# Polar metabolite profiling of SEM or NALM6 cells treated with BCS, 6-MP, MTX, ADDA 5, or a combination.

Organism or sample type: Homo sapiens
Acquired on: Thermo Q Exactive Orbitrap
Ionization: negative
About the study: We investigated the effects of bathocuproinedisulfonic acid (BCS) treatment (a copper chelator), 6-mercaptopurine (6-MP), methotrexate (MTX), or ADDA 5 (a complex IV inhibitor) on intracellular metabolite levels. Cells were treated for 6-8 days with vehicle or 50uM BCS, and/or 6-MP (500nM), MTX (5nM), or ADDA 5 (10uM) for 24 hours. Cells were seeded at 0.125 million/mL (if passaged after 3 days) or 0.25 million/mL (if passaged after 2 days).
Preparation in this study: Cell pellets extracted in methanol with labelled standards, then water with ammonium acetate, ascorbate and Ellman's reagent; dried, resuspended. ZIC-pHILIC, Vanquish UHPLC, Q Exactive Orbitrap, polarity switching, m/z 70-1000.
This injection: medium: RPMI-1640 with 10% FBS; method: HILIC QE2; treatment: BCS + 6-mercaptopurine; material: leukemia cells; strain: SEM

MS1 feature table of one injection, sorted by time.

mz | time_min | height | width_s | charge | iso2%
147.031 | 6.98 | 2.0e6 | 4 | - | -
233.031 | 6.98 | 9.2e5 | 4 | 1 | -
226.997 | 6.98 | 5.5e5 | 3 | - | -
383.047 | 6.98 | 3.7e5 | 3 | - | -
106.997 | 6.98 | 3.5e5 | 6 | - | -
272.002 | 6.98 | 3.5e5 | 4 | - | -
228.994 | 6.98 | 1.9e5 | 3 | - | -
337.042 | 6.98 | 1.8e5 | 4 | - | -
122.037 | 7.00 | 1.6e5 | 13 | - | -
274.000 | 7.05 | 4.7e5 | 4 | 1 | -
229.016 | 7.05 | 2.2e5 | 7 | - | -
391.033 | 7.05 | 1.9e6 | 3 | - | -
124.000 | 7.05 | 1.8e6 | 9 | - | -
382.966 | 7.05 | 1.7e6 | 3 | 1 | -
246.024 | 7.05 | 1.5e6 | 3 | 1 | -
245.972 | 7.05 | 1.5e6 | 3 | - | -
143.000 | 7.05 | 1.4e6 | 30 | - | -
187.023 | 7.05 | 9.3e5 | 6 | - | -
323.062 | 7.05 | 7.6e5 | 3 | - | -
132.058 | 7.05 | 6.6e5 | 16 | - | -
379.978 | 7.05 | 6.0e5 | 3 | - | -
537.009 | 7.05 | 5.6e5 | 3 | 1 | -
363.037 | 7.05 | 5.6e5 | 3 | - | -
308.991 | 7.05 | 5.3e5 | 3 | 1 | -
261.010 | 7.05 | 4.2e5 | 3 | - | -
295.885 | 7.05 | 3.6e5 | 4 | - | -
218.029 | 7.05 | 3.5e5 | 6 | - | -
330.047 | 7.05 | 3.4e5 | 3 | - | -
458.903 | 7.05 | 3.3e5 | 4 | - | -
165.042 | 7.05 | 3.2e5 | 27 | - | -
278.983 | 7.05 | 3.0e5 | 3 | - | -
373.022 | 7.05 | 2.9e5 | 4 | - | -
352.015 | 7.05 | 2.8e5 | 3 | - | -
192.031 | 7.05 | 2.7e5 | 9 | - | -
123.010 | 7.05 | 2.6e5 | 40 | - | -
261.966 | 7.05 | 2.5e5 | 3 | - | -
297.883 | 7.05 | 2.5e5 | 4 | - | -
395.007 | 7.05 | 2.3e5 | 3 | - | -
144.058 | 7.05 | 2.3e5 | 6 | - | -
780.951 | 7.05 | 2.3e5 | 6 | - | -
390.049 | 7.05 | 2.2e5 | 3 | - | -
274.057 | 7.05 | 2.2e5 | 3 | - | -
307.000 | 7.05 | 2.0e5 | 3 | - | -
161.037 | 7.05 | 2.0e5 | 18 | - | -
133.042 | 7.05 | 2.0e5 | 13 | - | -
460.900 | 7.05 | 1.9e5 | 5 | - | -
286.919 | 7.05 | 1.9e5 | 4 | - | -
280.058 | 7.05 | 1.8e5 | 3 | - | -
362.042 | 7.05 | 1.8e5 | 3 | - | -
162.069 | 7.05 | 1.7e5 | 12 | - | -
287.041 | 7.05 | 1.6e5 | 3 | - | -
272.002 | 7.08 | 2.0e5 | 3 | - | -
157.125 | 7.10 | 2.2e5 | 22 | - | -
110.992 | 7.13 | 2.1e6 | 10 | 1 | -
155.994 | 7.13 | 1.7e6 | 10 | - | -
273.976 | 7.13 | 1.3e6 | 3 | 1 | -
277.943 | 7.13 | 1.1e6 | 3 | - | -
275.979 | 7.13 | 1.1e6 | 3 | - | -
303.975 | 7.13 | 1.1e6 | 3 | 1 | 8
122.992 | 7.13 | 1.0e6 | 9 | - | -
426.937 | 7.13 | 8.6e5 | 3 | 1 | -
232.974 | 7.13 | 7.9e5 | 3 | - | -
261.981 | 7.13 | 7.9e5 | 3 | - | -
205.987 | 7.13 | 7.1e5 | 6 | - | -
200.018 | 7.13 | 6.9e5 | 6 | - | -
106.042 | 7.13 | 6.6e5 | 6 | - | -
410.960 | 7.13 | 6.0e5 | 3 | - | -
641.945 | 7.13 | 6.0e5 | 5 | 1 | -
233.982 | 7.13 | 6.0e5 | 3 | - | -
812.922 | 7.13 | 5.8e5 | 6 | 1 | -
213.992 | 7.13 | 5.6e5 | 9 | - | -
625.951 | 7.13 | 5.6e5 | 5 | 1 | -
98.743 | 7.13 | 5.6e5 | 9 | - | -
395.173 | 7.13 | 5.4e5 | 3 | 1 | -
175.026 | 7.13 | 5.2e5 | 16 | - | -
242.982 | 7.13 | 4.8e5 | 3 | - | -
199.011 | 7.13 | 4.5e5 | 6 | - | -
151.982 | 7.13 | 4.3e5 | 10 | - | -
261.966 | 7.13 | 3.8e5 | 3 | - | -
168.985 | 7.13 | 3.8e5 | 9 | - | -
154.964 | 7.13 | 3.7e5 | 9 | - | -
416.947 | 7.13 | 3.7e5 | 5 | - | -
227.005 | 7.13 | 3.6e5 | 3 | - | -
135.988 | 7.13 | 3.6e5 | 9 | - | -
492.932 | 7.13 | 3.5e5 | 6 | - | -
124.995 | 7.13 | 3.3e5 | 9 | - | -
216.979 | 7.13 | 3.2e5 | 4 | - | -
398.956 | 7.13 | 3.1e5 | 3 | - | -
185.970 | 7.13 | 2.8e5 | 10 | - | -
217.987 | 7.13 | 2.8e5 | 4 | - | -
394.763 | 7.13 | 2.8e5 | 3 | - | -
201.026 | 7.13 | 2.6e5 | 15 | - | -
394.749 | 7.13 | 2.5e5 | 3 | - | -
154.982 | 7.13 | 2.4e5 | 10 | - | -
244.974 | 7.13 | 2.4e5 | 3 | - | -
261.948 | 7.13 | 2.4e5 | 3 | - | -
172.024 | 7.13 | 2.2e5 | 12 | - | -
230.982 | 7.13 | 2.1e5 | 3 | - | -
330.047 | 7.13 | 2.0e5 | 3 | - | -
203.995 | 7.13 | 1.9e5 | 4 | - | -
